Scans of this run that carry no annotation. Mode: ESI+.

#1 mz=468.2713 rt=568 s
# ++++ above 70% of base peak
410.277 450.358
# +++ 30-70%
365.348 407.373 408.219 451.351
# ++ 10-30%
171.120 236.215 296.174 347.380 348.401 394.382 449.464 459.656

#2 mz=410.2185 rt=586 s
# ++++ above 70% of base peak
357.310 392.338 393.301
# +++ 30-70%
350.290 351.268 375.282
# ++ 10-30%
327.189 336.137 349.187 368.190 374.282 378.383 379.343 391.412

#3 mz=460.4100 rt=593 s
# ++++ above 70% of base peak
460.411
# +++ 30-70%
140.143
# ++ 10-30%
321.275 348.286
# + below 10%
100.111 115.075 128.953 209.151 235.166 253.252 276.844 347.292 380.423 404.206

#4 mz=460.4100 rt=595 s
# ++++ above 70% of base peak
348.299
# +++ 30-70%
321.272
# ++ 10-30%
140.097 347.423 349.320 442.290 443.269
# + below 10%
209.143 322.304 401.378 402.245 403.294 404.357 428.236

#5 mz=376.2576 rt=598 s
# ++++ above 70% of base peak
293.189 358.287
# +++ 30-70%
302.207
# ++ 10-30%
209.103 292.250
# + below 10%
291.047 331.331 357.315 359.242

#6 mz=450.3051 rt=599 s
# ++++ above 70% of base peak
392.284
# ++ 10-30%
432.264 433.304
# + below 10%
196.120 288.265 349.133 364.866 369.140 390.375 391.333 392.904 404.151 405.301 418.405

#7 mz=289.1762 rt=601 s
# ++++ above 70% of base peak
271.241
# +++ 30-70%
106.061
# ++ 10-30%
88.038 149.020 167.217 227.177 229.233 233.179 243.279 245.223 261.306
# + below 10%
247.278 257.251 270.337

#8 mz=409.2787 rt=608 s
# ++++ above 70% of base peak
391.335
# +++ 30-70%
349.249 392.346
# ++ 10-30%
140.068 377.328
# + below 10%
237.168 275.236 308.282 325.099 327.088 351.299 365.331 373.391 374.679

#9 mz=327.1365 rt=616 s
# ++++ above 70% of base peak
205.086 249.091 309.148
# +++ 30-70%
327.137
# ++ 10-30%
105.033 171.044 177.054
# + below 10%
91.054 98.984 149.059 167.085 177.091 231.080 281.116

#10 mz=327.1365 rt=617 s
# ++++ above 70% of base peak
205.073 309.168
# ++ 10-30%
249.112
# + below 10%
105.017 149.090 207.214 227.206 250.995 267.112 295.286 310.167

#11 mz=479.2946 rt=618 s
# ++++ above 70% of base peak
392.310
# +++ 30-70%
461.362
# ++ 10-30%
419.246 421.310 434.449 462.305
# + below 10%
361.191 375.283 391.320 405.179 420.294 431.492 435.378 460.479

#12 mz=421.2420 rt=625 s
# ++++ above 70% of base peak
376.258
# ++ 10-30%
291.193 375.251
# + below 10%
173.078 235.118 236.126 253.130 320.186 332.182 337.188

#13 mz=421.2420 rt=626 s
# ++++ above 70% of base peak
319.188
# +++ 30-70%
376.303
# ++ 10-30%
337.199
# + below 10%
235.127 318.173 320.100 375.278 403.357 404.253

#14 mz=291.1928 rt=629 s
# ++++ above 70% of base peak
273.156
# +++ 30-70%
190.048 207.171
# ++ 10-30%
150.966 175.003 217.127 234.060 235.133 245.090 259.198 263.333 274.157
# + below 10%
148.984 233.164

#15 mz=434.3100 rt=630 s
# ++++ above 70% of base peak
350.233
# +++ 30-70%
332.217 416.230
# ++ 10-30%
322.935 376.260 392.236 399.307 402.282 417.304 425.441
# + below 10%
321.124 349.345 374.405 389.157

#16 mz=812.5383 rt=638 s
# ++++ above 70% of base peak
627.620
# ++ 10-30%
207.919 605.630 725.557
# + below 10%
341.362 606.794 613.638 628.628 645.723 714.634 715.684 726.797

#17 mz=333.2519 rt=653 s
# ++++ above 70% of base peak
315.202
# ++ 10-30%
211.123 250.182 259.152 277.231 287.170 301.246
# + below 10%
149.016 203.179 249.162 271.100 273.167 275.052 316.151

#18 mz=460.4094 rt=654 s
# ++++ above 70% of base peak
348.251
# +++ 30-70%
321.238
# ++ 10-30%
140.081 349.328 442.345
# + below 10%
209.060 347.252 400.153 401.259 402.346 403.212 404.279 425.245 443.315

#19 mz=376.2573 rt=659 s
# ++++ above 70% of base peak
376.262
# ++ 10-30%
293.177
# + below 10%
151.031 209.111 274.120 275.264 291.115 292.154 302.156 306.242 318.241 341.253 358.246 359.239

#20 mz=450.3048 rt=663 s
# ++++ above 70% of base peak
392.420
# ++ 10-30%
432.473 433.359
# + below 10%
348.921 365.086 385.426 390.199 403.369 404.377 408.363 414.323 418.417 431.815 441.427

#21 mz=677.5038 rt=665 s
# ++++ above 70% of base peak
538.423
# +++ 30-70%
565.443
# ++ 10-30%
474.489 572.527 630.560 643.679 645.527
# + below 10%
140.042 362.358 426.275 539.471 556.571 564.480 587.585

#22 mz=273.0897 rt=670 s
# ++++ above 70% of base peak
255.209
# +++ 30-70%
149.043 217.116 231.253 245.231
# ++ 10-30%
135.097 151.085 189.043 213.213 215.064 227.027 229.282 256.237
# + below 10%
201.123

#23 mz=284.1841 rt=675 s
# ++++ above 70% of base peak
266.204
# ++ 10-30%
165.195 248.293 249.290 252.169 267.199
# + below 10%
137.042 152.142 193.183 197.186 210.161 225.161 226.234 250.281

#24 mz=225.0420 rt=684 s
# ++++ above 70% of base peak
207.124
# +++ 30-70%
105.035
# ++ 10-30%
151.169 165.147 189.096 193.206 209.022
# + below 10%
109.080 123.082 137.173 149.070 167.109 183.075 208.143

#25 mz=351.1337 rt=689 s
# ++++ above 70% of base peak
333.362
# ++ 10-30%
138.011 185.196 195.152 291.356 293.322 305.283 307.311
# + below 10%
122.934 149.037 229.284 278.251 292.235 319.332

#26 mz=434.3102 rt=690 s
# ++++ above 70% of base peak
416.345
# +++ 30-70%
321.146 322.846 333.255 376.291 417.275 434.315
# ++ 10-30%
324.897 332.213 350.177 375.178 391.041 402.395 406.245

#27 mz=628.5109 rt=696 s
# ++++ above 70% of base peak
516.466
# +++ 30-70%
489.398
# ++ 10-30%
517.453
# + below 10%
140.070 341.376 377.196 403.304 474.474 475.458 490.425 515.495 527.263 610.467 611.442

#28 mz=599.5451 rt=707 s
# ++++ above 70% of base peak
487.465
# +++ 30-70%
460.459
# ++ 10-30%
486.495 488.439
# + below 10%
140.031 348.275 374.408 461.459 581.339 582.396 591.041

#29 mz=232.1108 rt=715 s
# ++++ above 70% of base peak
232.112
# + below 10%
118.948 135.080 147.080 161.096 162.093 174.127 175.112 176.115 189.127 190.120 190.132 201.114 214.181

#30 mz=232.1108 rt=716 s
# ++++ above 70% of base peak
214.223
# +++ 30-70%
174.147 175.221 176.171 203.783 215.153
# ++ 10-30%
135.138 136.088 162.199 172.182 189.086 190.189
# + below 10%
119.135 134.137

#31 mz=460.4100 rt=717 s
# ++++ above 70% of base peak
348.267
# ++ 10-30%
140.051 321.266 404.313 442.350 443.272
# + below 10%
292.283 347.219 349.247 360.183 402.476 403.300 425.298 428.360

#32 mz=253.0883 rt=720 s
# ++++ above 70% of base peak
235.162
# +++ 30-70%
211.009
# ++ 10-30%
192.996 195.109 196.167 207.198 217.178 221.152 236.168
# + below 10%
59.038 137.113 139.077 175.076 203.237

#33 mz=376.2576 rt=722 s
# ++++ above 70% of base peak
293.196 358.271
# +++ 30-70%
292.230 302.195
# ++ 10-30%
294.309 359.359
# + below 10%
209.142 303.237 306.181 316.213 330.403 344.124

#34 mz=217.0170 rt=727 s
# ++++ above 70% of base peak
155.098 173.078 199.108
# +++ 30-70%
157.082 161.202 175.207 176.000
# ++ 10-30%
129.010 135.076 149.098 157.982 189.115
# + below 10%
170.031 200.183

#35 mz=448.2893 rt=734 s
# ++++ above 70% of base peak
390.248
# ++ 10-30%
364.249 430.359
# + below 10%
141.184 289.152 290.185 307.344 312.294 363.016 388.273 392.376 404.294 431.217 432.030

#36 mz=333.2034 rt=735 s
# ++++ above 70% of base peak
149.059
# ++ 10-30%
135.080 151.112 273.184 315.195
# + below 10%
109.101 121.028 123.116 128.953 203.107 231.102 249.110 287.199 301.179

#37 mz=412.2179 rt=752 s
# ++++ above 70% of base peak
355.149
# +++ 30-70%
356.157
# ++ 10-30%
313.152 412.220
# + below 10%
149.059 257.089 271.093 298.079 328.162 369.213

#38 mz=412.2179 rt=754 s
# ++++ above 70% of base peak
356.166
# +++ 30-70%
355.149
# ++ 10-30%
313.154 369.190 394.332
# + below 10%
301.096 352.243 357.151 367.350 370.189 380.304 393.336 395.256 403.339

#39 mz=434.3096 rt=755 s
# ++++ above 70% of base peak
376.382 416.259
# +++ 30-70%
333.248 417.237
# ++ 10-30%
140.054 321.194 324.998 332.289 345.223 350.272 353.124 374.132 387.479 402.232

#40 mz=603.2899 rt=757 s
# ++++ above 70% of base peak
269.195 361.272
# +++ 30-70%
287.209 585.361
# ++ 10-30%
317.043 441.237
# + below 10%
154.986 189.160 203.182 299.154 335.080 343.299 449.323 545.406

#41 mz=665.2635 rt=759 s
# ++++ above 70% of base peak
286.927
# +++ 30-70%
485.236
# ++ 10-30%
647.372
# + below 10%
287.831 305.017 486.277 563.441 609.469 648.457

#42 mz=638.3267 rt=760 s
# ++++ above 70% of base peak
620.372 621.338
# +++ 30-70%
553.426 576.263 595.206
# ++ 10-30%
355.964 485.388 503.558 526.145 551.286 564.376 575.650 579.931 588.383

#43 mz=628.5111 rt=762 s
# ++++ above 70% of base peak
516.458
# +++ 30-70%
489.410
# ++ 10-30%
490.419 515.421 517.432
# + below 10%
140.107 341.413 377.350 474.443 475.470 527.267 556.600 610.383 611.467

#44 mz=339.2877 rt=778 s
# ++++ above 70% of base peak
265.238
# +++ 30-70%
247.235 321.325
# ++ 10-30%
81.031 95.018 108.996 121.070 135.089 149.135 163.127 165.166 283.329 307.338 322.324

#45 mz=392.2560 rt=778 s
# ++++ above 70% of base peak
308.186
# +++ 30-70%
307.184
# ++ 10-30%
306.180
# + below 10%
115.883 129.845 135.033 166.081 220.813 309.172 356.244 364.249 374.243

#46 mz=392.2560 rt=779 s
# ++++ above 70% of base peak
374.305
# +++ 30-70%
308.242
# ++ 10-30%
307.235
# + below 10%
170.107 223.137 289.196 290.215 306.236 309.190 363.328 364.302 375.216

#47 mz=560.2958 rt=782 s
# ++++ above 70% of base peak
361.259
# ++ 10-30%
542.299 543.335
# + below 10%
261.122 269.194 287.252 441.285 459.325 475.100 502.335

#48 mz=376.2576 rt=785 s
# ++++ above 70% of base peak
293.206 358.298
# +++ 30-70%
302.278
# ++ 10-30%
209.123 292.159 294.290 359.405
# + below 10%
229.291 275.323 303.326 316.324 344.237 345.182 357.296

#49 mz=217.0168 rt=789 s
# ++++ above 70% of base peak
157.025 199.017
# +++ 30-70%
155.048 173.111 175.132 175.965
# ++ 10-30%
157.977 161.079 189.110 199.982
# + below 10%
111.048 133.122 143.127 147.064

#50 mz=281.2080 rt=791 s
# ++++ above 70% of base peak
263.200
# +++ 30-70%
264.216
# ++ 10-30%
97.060 123.095 235.200 245.244 246.253
# + below 10%
127.091 165.050 205.174 221.017 223.212 239.142 249.141

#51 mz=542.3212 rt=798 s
# ++++ above 70% of base peak
183.989 524.380
# ++ 10-30%
452.497 525.458
# + below 10%
124.966 263.078 425.284 441.354 455.267 479.500 482.303 484.323 507.424 516.111

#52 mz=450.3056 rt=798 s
# ++++ above 70% of base peak
391.223 392.254
# +++ 30-70%
308.197 374.244
# ++ 10-30%
90.872 128.953 155.010 155.071 164.925 309.242 342.300 375.756 382.845 413.676

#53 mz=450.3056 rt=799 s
# ++++ above 70% of base peak
392.259
# +++ 30-70%
391.256 432.379
# ++ 10-30%
314.341 433.374
# + below 10%
313.296 349.212 365.238 390.424 406.297 414.453 415.310 422.453 442.382

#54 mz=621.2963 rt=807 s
# ++++ above 70% of base peak
282.951
# ++ 10-30%
441.327 603.478 604.467
# + below 10%
265.098 283.968 339.335 361.308 481.121 536.078 547.203 561.160 563.324 612.956

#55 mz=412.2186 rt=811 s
# ++++ above 70% of base peak
355.149 356.157 412.220
# ++ 10-30%
313.152
# + below 10%
257.089 298.079 328.162 369.214

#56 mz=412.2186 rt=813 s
# ++++ above 70% of base peak
356.204
# +++ 30-70%
355.195
# ++ 10-30%
369.235
# + below 10%
313.183 328.230 357.114 394.331 395.343

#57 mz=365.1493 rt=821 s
# ++++ above 70% of base peak
347.214
# +++ 30-70%
365.154
# ++ 10-30%
163.079 193.029 243.088 291.220 305.264 307.267 321.023 333.278 348.121
# + below 10%
245.160 334.328 337.308

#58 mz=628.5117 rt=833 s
# ++++ above 70% of base peak
516.415
# ++ 10-30%
474.411 517.414
# + below 10%
362.282 377.268 475.351 489.356 515.483 526.360 543.518 544.295 610.409 611.474 613.536

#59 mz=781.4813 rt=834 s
# ++++ above 70% of base peak
390.214
# +++ 30-70%
697.219 721.449 763.495
# ++ 10-30%
570.504 641.583 665.487 696.380 723.498 739.595 746.258 749.573 761.526 764.444

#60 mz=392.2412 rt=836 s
# ++++ above 70% of base peak
307.184 392.244
# +++ 30-70%
308.186
# ++ 10-30%
306.180
# + below 10%
309.171 363.245 364.249 374.245

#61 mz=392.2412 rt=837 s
# ++++ above 70% of base peak
307.222
# +++ 30-70%
308.177
# ++ 10-30%
306.241 374.279
# + below 10%
223.091 224.160 289.185 290.180 309.162 363.274 364.284 373.265

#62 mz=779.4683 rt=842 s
# ++++ above 70% of base peak
761.619 762.520
# +++ 30-70%
517.323 578.708 591.900 594.189 594.845 640.495 681.680 717.269
# ++ 10-30%
433.351 580.588 633.573 695.242

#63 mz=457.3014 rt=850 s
# ++++ above 70% of base peak
399.222
# ++ 10-30%
439.353
# + below 10%
146.942 337.238 372.898 383.385 397.345 425.367 427.096 437.102 438.504 440.370 448.175 448.969

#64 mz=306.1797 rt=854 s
# ++++ above 70% of base peak
223.104
# +++ 30-70%
222.107 274.177
# ++ 10-30%
183.087 184.116 288.212
# + below 10%
136.988 138.999 232.170 233.122 250.197 276.211 278.277 289.216

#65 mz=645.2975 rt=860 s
# ++++ above 70% of base peak
282.977
# ++ 10-30%
533.461 627.388
# + below 10%
265.041 357.110 363.328 385.392 403.260 457.852 465.290 505.562 557.376 560.609 628.553

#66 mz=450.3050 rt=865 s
# ++++ above 70% of base peak
308.196 374.241 391.225 392.252
# +++ 30-70%
128.953
# ++ 10-30%
90.117 159.011 337.825

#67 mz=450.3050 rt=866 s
# ++++ above 70% of base peak
392.249
# +++ 30-70%
450.307
# ++ 10-30%
391.272 432.269 433.320
# + below 10%
309.204 311.206 314.263 366.180 378.309 386.837 414.376 418.390 420.319

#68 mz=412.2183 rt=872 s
# ++++ above 70% of base peak
355.149 356.157 412.220
# ++ 10-30%
313.152
# + below 10%
257.089 298.079 328.162 369.214

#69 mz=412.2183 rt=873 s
# ++++ above 70% of base peak
356.160
# +++ 30-70%
355.175
# ++ 10-30%
369.235
# + below 10%
313.176 328.184 394.357

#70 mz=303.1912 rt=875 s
# ++++ above 70% of base peak
285.169
# +++ 30-70%
247.164 271.166
# ++ 10-30%
163.092 181.114 218.914 233.070 243.153 257.261 261.092
# + below 10%
149.024 175.096 205.151 245.279

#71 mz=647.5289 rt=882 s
# ++++ above 70% of base peak
508.439 535.485
# +++ 30-70%
600.592
# ++ 10-30%
283.004 526.537 536.501 629.592
# + below 10%
387.342 396.273 460.562 509.516 534.479 601.630 630.502

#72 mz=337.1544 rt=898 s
# ++++ above 70% of base peak
319.364
# ++ 10-30%
263.271 279.256 281.152 301.335
# + below 10%
123.105 195.198 207.150 264.256 277.220 291.263 295.232 305.243 309.171

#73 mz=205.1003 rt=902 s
# ++++ above 70% of base peak
163.935
# +++ 30-70%
121.097 135.127 149.104 163.101 177.219 187.179
# ++ 10-30%
81.011 123.045 146.963 161.952 182.019
# + below 10%
159.149 161.094

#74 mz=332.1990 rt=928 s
# ++++ above 70% of base peak
314.267
# +++ 30-70%
315.249
# ++ 10-30%
149.025 203.179 247.140 248.081 253.058 272.221 276.171 288.065 300.335 301.303 302.245 304.256

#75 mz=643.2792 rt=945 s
# ++++ above 70% of base peak
286.989
# ++ 10-30%
463.218 643.280
# + below 10%
140.143 142.948 268.979 305.000 325.358 474.391 481.233 601.127

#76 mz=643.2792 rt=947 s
# ++++ above 70% of base peak
286.925
# +++ 30-70%
463.215
# ++ 10-30%
474.453 625.369
# + below 10%
269.072 305.095 359.218 401.335 557.955 582.339 583.272 598.957 626.269 628.621

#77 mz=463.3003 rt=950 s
# ++++ above 70% of base peak
463.301
# +++ 30-70%
303.181 375.251
# ++ 10-30%
283.281 405.248
# + below 10%
173.183 196.871 265.273 281.847 282.280 301.290 310.901 409.850

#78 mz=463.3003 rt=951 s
# ++++ above 70% of base peak
405.261
# ++ 10-30%
445.412 446.320 454.873
# + below 10%
265.264 282.248 341.281 370.980 376.460 403.414 407.377 427.439 431.311 444.453

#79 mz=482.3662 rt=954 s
# ++++ above 70% of base peak
465.391
# ++ 10-30%
227.170 464.541
# + below 10%
184.059 359.264 384.304 463.733

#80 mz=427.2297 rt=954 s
# ++++ above 70% of base peak
313.175 427.230
# +++ 30-70%
340.162
# ++ 10-30%
382.209
# + below 10%
270.107 271.116 297.095 298.165 354.165 354.227 366.195 370.160 371.168 396.224

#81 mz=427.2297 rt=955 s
# ++++ above 70% of base peak
427.225
# +++ 30-70%
371.199
# ++ 10-30%
269.110 271.085 313.112 327.127 340.244 354.201 409.299
# + below 10%
129.040 287.254 315.190 367.294 396.293

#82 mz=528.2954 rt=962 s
# ++++ above 70% of base peak
387.313
# ++ 10-30%
385.335 386.344 510.350
# + below 10%
511.492

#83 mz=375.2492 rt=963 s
# ++++ above 70% of base peak
291.180
# +++ 30-70%
259.126 274.132
# ++ 10-30%
317.235 318.233
# + below 10%
275.117 290.283 292.190 293.224 301.184 319.177 331.278 357.289 358.327

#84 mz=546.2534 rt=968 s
# ++++ above 70% of base peak
485.257 529.405
# + below 10%
167.900 183.990 185.045 207.941 335.210 403.173 459.213 486.247 503.358 527.480 528.464

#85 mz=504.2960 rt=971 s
# ++++ above 70% of base peak
363.265
# +++ 30-70%
405.228
# ++ 10-30%
361.269 362.293 486.302
# + below 10%
271.211 445.234 487.354

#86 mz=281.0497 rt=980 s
# ++++ above 70% of base peak
263.241
# +++ 30-70%
245.215
# ++ 10-30%
264.241
# + below 10%
179.144 207.120 221.258 223.260 224.207 225.230 235.223 239.215 246.239 249.219 262.219

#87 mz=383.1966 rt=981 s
# ++++ above 70% of base peak
365.276
# +++ 30-70%
261.149 351.204
# ++ 10-30%
211.210 253.208 313.218 323.195 325.265 327.220 337.392 364.252
# + below 10%
295.285 347.341 350.382

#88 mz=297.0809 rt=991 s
# ++++ above 70% of base peak
279.210 281.101
# +++ 30-70%
219.137
# ++ 10-30%
261.318
# + below 10%
125.059 141.029 181.013 205.202 209.140 237.167 241.148 251.302 265.291 269.280

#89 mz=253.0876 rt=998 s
# ++++ above 70% of base peak
235.131
# +++ 30-70%
194.934 211.069
# ++ 10-30%
59.076 151.116 165.072 193.069 207.212 217.126
# + below 10%
109.079 123.113 137.048 179.200 196.224

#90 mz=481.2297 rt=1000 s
# ++++ above 70% of base peak
383.256
# +++ 30-70%
463.326
# ++ 10-30%
361.217 384.258 464.333
# + below 10%
184.020 338.311 339.412 409.923 421.423 423.245 445.518 449.428 462.496

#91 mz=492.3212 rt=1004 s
# ++++ above 70% of base peak
475.291
# ++ 10-30%
380.251 474.346
# + below 10%
337.204 379.242 392.697 393.320 408.378 411.178 419.280 432.310 434.192 436.153 483.891

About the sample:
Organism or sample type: Homo sapiens
Acquired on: LTQ Orbitrap Velos
Preparation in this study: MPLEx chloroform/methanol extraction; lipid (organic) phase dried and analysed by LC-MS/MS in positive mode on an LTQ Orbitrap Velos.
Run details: method: lipidomics, positive mode; time: 0 hours; material: Calu-3 2B4 cells; treatment: MERS-CoV delta35 mutant infection
Title: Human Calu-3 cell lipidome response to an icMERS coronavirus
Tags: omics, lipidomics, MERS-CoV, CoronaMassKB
